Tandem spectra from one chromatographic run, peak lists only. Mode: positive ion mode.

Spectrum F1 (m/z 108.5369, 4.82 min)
mz 88.7574 abund 12; mz 98.0220 abund 30; mz 98.5114 abund 100; mz 100.2089 abund 7

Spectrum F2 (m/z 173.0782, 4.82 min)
mz 149.9590 abund 18; mz 152.0823 abund 50; mz 173.0771 abund 100

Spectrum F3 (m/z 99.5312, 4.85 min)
mz 88.0226 abund 100; mz 97.0266 abund 28; mz 97.1363 abund 23

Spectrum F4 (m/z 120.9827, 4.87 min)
mz 84.9591 abund 100; mz 88.0210 abund 76; mz 91.1139 abund 15; mz 97.0279 abund 77; mz 102.9658 abund 69; mz 105.0031 abund 82

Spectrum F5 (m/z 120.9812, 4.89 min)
mz 88.0251 abund 100; mz 96.0891 abund 78; mz 97.0247 abund 75; mz 111.0398 abund 64

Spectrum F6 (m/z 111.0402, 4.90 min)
mz 74.9773 abund 35; mz 88.0248 abund 77; mz 97.0288 abund 92; mz 99.0145 abund 100; mz 100.0319 abund 95; mz 100.8707 abund 50; mz 111.0440 abund 91

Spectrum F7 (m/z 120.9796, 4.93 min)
mz 81.5210 abund 40; mz 88.0267 abund 61; mz 90.5257 abund 100; mz 99.5302 abund 42; mz 102.0340 abund 50; mz 108.5506 abund 52; mz 111.9297 abund 12

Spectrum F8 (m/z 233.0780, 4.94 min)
mz 164.9211 abund 64; mz 168.9536 abund 30; mz 233.0778 abund 100

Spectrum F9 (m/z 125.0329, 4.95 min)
mz 92.5197 abund 46; mz 93.0195 abund 48; mz 101.5286 abund 100; mz 112.7536 abund 16

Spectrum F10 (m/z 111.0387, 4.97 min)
mz 87.0057 abund 64; mz 88.0248 abund 57; mz 91.0285 abund 46; mz 97.0299 abund 64; mz 99.0143 abund 100; mz 100.0338 abund 52; mz 109.0356 abund 56

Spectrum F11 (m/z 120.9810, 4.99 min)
mz 84.9614 abund 36; mz 88.0239 abund 81; mz 97.0275 abund 74; mz 100.0279 abund 71; mz 102.0320 abund 100; mz 104.0134 abund 51; mz 111.0355 abund 57; mz 120.9789 abund 70

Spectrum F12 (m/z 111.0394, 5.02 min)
mz 79.0186 abund 77; mz 87.0019 abund 84; mz 88.0229 abund 91; mz 99.0164 abund 100; mz 102.0359 abund 48

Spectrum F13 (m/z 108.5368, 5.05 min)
mz 78.0005 abund 45; mz 94.5228 abund 47; mz 98.5106 abund 100; mz 98.5264 abund 47

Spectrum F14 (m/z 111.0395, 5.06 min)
mz 79.0189 abund 69; mz 87.0019 abund 53; mz 88.0229 abund 78; mz 96.0091 abund 65; mz 97.0207 abund 96; mz 97.1167 abund 51; mz 98.1144 abund 40; mz 99.0114 abund 100; mz 100.0318 abund 91; mz 109.0367 abund 90

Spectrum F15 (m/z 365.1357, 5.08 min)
mz 97.9314 abund 10; mz 123.1157 abund 97; mz 149.0232 abund 67; mz 180.1885 abund 78; mz 212.9074 abund 100; mz 295.1303 abund 71; mz 318.9523 abund 76; mz 326.0171 abund 48; mz 343.2161 abund 97; mz 363.2933 abund 66

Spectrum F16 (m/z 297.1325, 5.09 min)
mz 87.0502 abund 27; mz 103.0385 abund 28; mz 125.0356 abund 22; mz 133.0654 abund 100; mz 134.0701 abund 34; mz 165.0717 abund 29; mz 210.1320 abund 22; mz 257.2360 abund 22; mz 279.1546 abund 23; mz 297.1337 abund 47

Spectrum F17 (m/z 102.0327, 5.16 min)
mz 79.0186 abund 46; mz 88.0219 abund 42; mz 89.0517 abund 22; mz 97.0299 abund 100

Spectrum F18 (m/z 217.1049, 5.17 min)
mz 158.0876 abund 36; mz 217.1048 abund 100

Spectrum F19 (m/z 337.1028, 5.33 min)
mz 154.0990 abund 55; mz 188.0676 abund 43; mz 213.9037 abund 44; mz 256.9874 abund 44; mz 258.8999 abund 52; mz 262.9523 abund 34; mz 279.1679 abund 41; mz 297.0701 abund 36; mz 320.2889 abund 33; mz 337.1007 abund 100

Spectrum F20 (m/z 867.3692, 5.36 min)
mz 250.9051 abund 8; mz 305.2010 abund 10; mz 388.8143 abund 9; mz 438.1952 abund 16; mz 453.1681 abund 100; mz 453.2133 abund 8; mz 454.1708 abund 41; mz 455.1682 abund 23; mz 693.4731 abund 8; mz 822.3917 abund 9

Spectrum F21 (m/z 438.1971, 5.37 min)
mz 106.9575 abund 10; mz 180.9767 abund 9; mz 198.7969 abund 12; mz 286.9472 abund 9; mz 307.1489 abund 8; mz 373.2043 abund 9; mz 388.9474 abund 8; mz 394.3253 abund 10; mz 436.3078 abund 9; mz 438.1981 abund 100

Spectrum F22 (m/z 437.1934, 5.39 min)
mz 88.1013 abund 93; mz 136.0723 abund 82; mz 309.1207 abund 100; mz 341.2343 abund 79; mz 374.8385 abund 84; mz 376.1135 abund 75; mz 377.1745 abund 89; mz 393.8205 abund 79; mz 396.8442 abund 86; mz 406.7984 abund 77

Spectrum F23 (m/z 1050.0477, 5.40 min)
mz 114.1091 abund 35; mz 129.0540 abund 100; mz 233.0103 abund 36; mz 246.8689 abund 30; mz 301.2099 abund 22; mz 482.2107 abund 26; mz 675.7108 abund 24; mz 725.8283 abund 22; mz 1023.6781 abund 22; mz 1032.0399 abund 23

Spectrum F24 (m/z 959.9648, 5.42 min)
mz 136.0793 abund 22; mz 296.1732 abund 18; mz 299.1846 abund 22; mz 600.7564 abund 19; mz 630.7416 abund 23; mz 667.7248 abund 21; mz 699.2333 abund 19; mz 795.1038 abund 22; mz 957.9982 abund 28; mz 959.9728 abund 100

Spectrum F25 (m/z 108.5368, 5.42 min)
mz 87.0039 abund 84; mz 96.0092 abund 100

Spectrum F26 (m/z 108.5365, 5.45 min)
mz 97.5030 abund 19; mz 97.5187 abund 28; mz 98.5119 abund 100

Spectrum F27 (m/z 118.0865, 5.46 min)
mz 118.0862 abund 100; mz 118.1422 abund 17

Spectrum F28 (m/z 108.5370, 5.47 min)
mz 87.0038 abund 47; mz 98.5095 abund 100; mz 99.1787 abund 20; mz 99.2024 abund 10; mz 101.5366 abund 34

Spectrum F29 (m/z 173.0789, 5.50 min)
mz 113.8581 abund 26; mz 115.9657 abund 22; mz 131.1049 abund 3; mz 173.0774 abund 100

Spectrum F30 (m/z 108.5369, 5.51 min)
mz 87.0057 abund 100; mz 98.8761 abund 29; mz 99.0956 abund 69; mz 99.9682 abund 42

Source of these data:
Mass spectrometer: maXis
Sample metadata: run type: blank; method: C18 positive ESI, maXis Q-TOF
Study: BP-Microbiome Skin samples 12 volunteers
